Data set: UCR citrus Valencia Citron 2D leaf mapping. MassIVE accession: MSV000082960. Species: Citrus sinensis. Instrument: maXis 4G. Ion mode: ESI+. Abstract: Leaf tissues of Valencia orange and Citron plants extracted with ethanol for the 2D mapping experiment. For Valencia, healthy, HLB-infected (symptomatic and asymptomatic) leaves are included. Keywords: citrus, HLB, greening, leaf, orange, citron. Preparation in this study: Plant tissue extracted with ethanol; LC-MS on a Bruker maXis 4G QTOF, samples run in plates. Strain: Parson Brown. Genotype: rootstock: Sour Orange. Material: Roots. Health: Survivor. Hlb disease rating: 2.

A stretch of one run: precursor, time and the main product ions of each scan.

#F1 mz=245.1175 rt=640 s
118.074 7%
131.046 7%
132.054 7%
162.036 8%
189.056 40%
190.061 16%
212.137 9%
221.150 8%
226.941 7%
245.115 100%

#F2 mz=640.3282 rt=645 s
121.028 9%
166.049 57%
167.052 7%
175.039 9%
187.041 10%
203.072 41%
396.200 7%
396.254 40%
397.257 19%
640.329 100%

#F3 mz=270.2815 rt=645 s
124.081 7%
188.919 7%
222.904 6%
224.073 10%
228.152 11%
229.083 7%
236.943 12%
246.028 9%
267.085 10%
270.279 100%

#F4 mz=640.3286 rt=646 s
121.029 10%
163.148 7%
166.050 45%
175.040 9%
187.040 6%
203.070 29%
328.184 9%
396.254 44%
397.255 17%
640.329 100%

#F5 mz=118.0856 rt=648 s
75.936 5%
77.933 5%
104.934 6%
118.086 100%

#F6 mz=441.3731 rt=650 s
184.896 13%
189.162 12%
233.186 13%
243.163 11%
262.225 10%
288.230 11%
389.467 11%
393.799 10%
394.806 13%
441.370 100%

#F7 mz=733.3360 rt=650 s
217.051 5%
245.086 8%
257.084 8%
271.104 5%
313.143 100%
314.145 19%
381.204 12%
733.339 7%

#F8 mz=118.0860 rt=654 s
81.934 7%
118.086 100%

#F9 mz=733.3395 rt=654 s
245.077 4%
257.082 10%
271.096 8%
313.143 100%
314.148 10%
315.144 5%
597.405 6%

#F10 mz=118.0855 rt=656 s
76.927 5%
92.946 4%
118.086 100%

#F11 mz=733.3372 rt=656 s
229.081 4%
245.084 5%
257.084 14%
259.099 5%
313.143 100%
314.150 15%
353.138 5%
381.205 6%
733.337 20%

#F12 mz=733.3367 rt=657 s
215.036 8%
233.084 9%
257.080 19%
313.144 100%
314.147 25%
315.151 13%
325.146 16%
353.143 8%
381.207 28%
733.338 96%

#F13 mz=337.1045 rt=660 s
132.986 12%
141.979 9%
212.108 15%
213.058 12%
229.087 9%
264.142 10%
267.888 10%
308.886 16%
310.869 15%
337.106 100%

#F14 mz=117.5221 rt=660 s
88.002 100%
94.944 48%

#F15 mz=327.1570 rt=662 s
95.083 18%
243.883 20%
261.891 21%
267.270 26%
271.096 16%
279.908 20%
285.283 90%
286.289 26%
297.108 25%
327.160 100%

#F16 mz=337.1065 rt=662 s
114.087 9%
130.999 9%
147.073 9%
174.100 11%
250.857 10%
306.189 11%
311.874 12%
312.180 13%
313.674 11%
337.105 100%

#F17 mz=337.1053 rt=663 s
206.125 10%
242.841 9%
245.104 9%
265.945 13%
268.291 11%
308.873 10%
331.878 9%
331.921 10%
334.867 10%
337.102 100%

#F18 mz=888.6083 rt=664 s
137.098 25%
349.141 13%
605.364 13%
607.411 22%
626.421 16%
803.474 16%
803.540 22%
835.546 13%
875.549 22%
888.602 100%

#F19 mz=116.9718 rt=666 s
74.938 100%
76.933 46%
92.947 82%
95.952 19%
110.957 17%
112.926 23%
116.971 82%

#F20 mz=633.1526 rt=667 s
225.040 3%
287.008 4%
301.060 5%
338.104 3%
356.070 4%
357.070 7%
371.099 4%
373.099 5%
587.249 6%
633.149 100%

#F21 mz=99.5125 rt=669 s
88.003 74%
97.010 100%

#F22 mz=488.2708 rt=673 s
97.027 14%
223.085 12%
259.098 15%
262.233 12%
284.832 12%
287.700 12%
317.180 26%
335.186 12%
336.192 26%
488.272 100%

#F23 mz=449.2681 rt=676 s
80.948 7%
133.075 7%
184.895 8%
297.152 13%
310.124 8%
325.140 16%
353.211 13%
381.206 100%
382.213 16%
449.267 46%

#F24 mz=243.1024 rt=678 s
131.053 21%
140.999 27%
159.041 32%
162.068 24%
189.054 96%
201.057 30%
210.118 21%
220.910 38%
238.915 27%
243.104 100%

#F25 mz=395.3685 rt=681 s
135.114 17%
159.115 34%
213.162 15%
254.245 16%
321.324 16%
338.336 49%
351.816 29%
393.208 17%
393.294 20%
395.370 100%

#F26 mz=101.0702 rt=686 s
74.934 4%
88.004 14%
101.070 100%

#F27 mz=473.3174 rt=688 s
90.980 7%
211.105 7%
249.069 40%
305.131 48%
306.131 13%
361.194 69%
362.197 22%
417.251 62%
418.268 11%
473.322 100%

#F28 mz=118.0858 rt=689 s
75.935 5%
76.933 4%
118.086 100%

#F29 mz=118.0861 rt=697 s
94.947 7%
118.087 100%

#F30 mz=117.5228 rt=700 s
97.008 81%
105.940 55%
112.952 61%
115.051 100%

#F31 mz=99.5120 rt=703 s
74.936 32%
76.934 22%
89.004 45%
97.009 100%

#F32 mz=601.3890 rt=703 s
325.142 8%
339.161 15%
381.207 100%
382.210 26%
383.212 5%
599.459 5%
601.387 50%

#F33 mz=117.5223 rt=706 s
74.934 22%
76.932 100%

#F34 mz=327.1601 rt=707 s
158.963 17%
233.897 19%
243.884 20%
251.903 17%
261.899 16%
271.099 21%
279.906 47%
280.907 20%
281.904 25%
327.162 100%

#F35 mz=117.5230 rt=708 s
85.039 78%
93.957 81%
105.018 100%

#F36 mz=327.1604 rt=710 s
90.974 13%
210.893 15%
230.874 13%
243.883 12%
251.913 23%
261.894 51%
279.911 21%
286.996 11%
311.122 11%
327.157 100%

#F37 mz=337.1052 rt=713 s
96.045 9%
107.086 11%
123.082 11%
179.879 8%
202.847 10%
226.215 7%
255.134 10%
273.875 7%
294.868 12%
337.105 100%

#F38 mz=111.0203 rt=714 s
79.000 15%
88.005 33%
89.001 19%
97.009 100%
98.006 27%
100.014 29%
106.014 27%
107.012 15%
109.019 22%
111.019 22%

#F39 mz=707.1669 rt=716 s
149.046 5%
223.063 7%
224.068 5%
297.084 4%
300.068 6%
315.088 5%
356.069 5%
357.048 4%
373.103 7%
707.169 100%

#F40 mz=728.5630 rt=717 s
259.240 13%
264.269 13%
276.269 100%
277.278 30%
548.505 53%
549.509 15%
599.508 50%
600.511 14%
710.560 81%
711.560 56%

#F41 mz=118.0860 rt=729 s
94.939 4%
118.086 100%

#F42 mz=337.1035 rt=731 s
80.944 21%
95.084 18%
167.142 18%
190.900 22%
218.865 21%
261.212 19%
312.895 37%
326.863 21%
335.265 20%
337.108 100%

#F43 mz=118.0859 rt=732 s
97.951 5%
118.085 100%

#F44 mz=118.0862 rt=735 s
75.059 10%
118.086 100%

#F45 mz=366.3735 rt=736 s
111.083 12%
121.102 12%
139.114 9%
158.969 9%
184.898 9%
219.212 11%
282.281 11%
344.196 15%
350.349 13%
366.371 100%

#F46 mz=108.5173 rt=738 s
88.004 100%
89.008 70%

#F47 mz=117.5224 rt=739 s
94.940 67%
102.947 100%

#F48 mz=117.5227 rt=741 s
102.943 95%
115.962 100%

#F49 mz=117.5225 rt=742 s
94.946 100%

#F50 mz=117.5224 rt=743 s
94.941 100%

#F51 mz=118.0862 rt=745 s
76.916 5%
118.087 100%

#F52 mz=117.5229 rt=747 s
94.942 59%
98.953 100%

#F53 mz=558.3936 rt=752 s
121.029 24%
122.032 5%
150.055 6%
166.051 34%
234.116 5%
328.199 9%
329.198 5%
396.256 100%
397.256 31%
558.391 33%

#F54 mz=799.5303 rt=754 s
258.153 9%
338.273 8%
475.156 9%
519.300 12%
568.717 8%
599.522 10%
629.467 8%
795.554 14%
796.053 8%
799.531 100%

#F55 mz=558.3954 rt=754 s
121.028 15%
166.052 41%
206.160 10%
328.192 34%
371.226 9%
396.254 43%
398.260 13%
554.083 9%
555.529 9%
558.394 100%

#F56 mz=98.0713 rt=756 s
97.008 34%
97.076 100%
97.151 10%
97.255 19%
98.073 85%

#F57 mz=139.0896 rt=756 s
97.081 96%
115.963 46%
116.974 100%
118.967 71%
125.965 100%
137.109 100%

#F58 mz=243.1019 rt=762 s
90.975 22%
150.046 24%
159.112 28%
163.973 41%
177.055 26%
189.059 47%
192.878 24%
227.080 23%
228.902 23%
243.101 100%

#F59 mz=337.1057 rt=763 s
81.067 9%
158.964 7%
183.030 7%
203.807 10%
296.335 13%
310.065 8%
317.240 9%
318.194 12%
325.748 9%
337.106 100%

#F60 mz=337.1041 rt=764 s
82.943 10%
107.064 15%
119.958 11%
241.088 8%
251.122 11%
282.920 8%
288.871 21%
318.130 9%
319.233 10%
337.103 100%
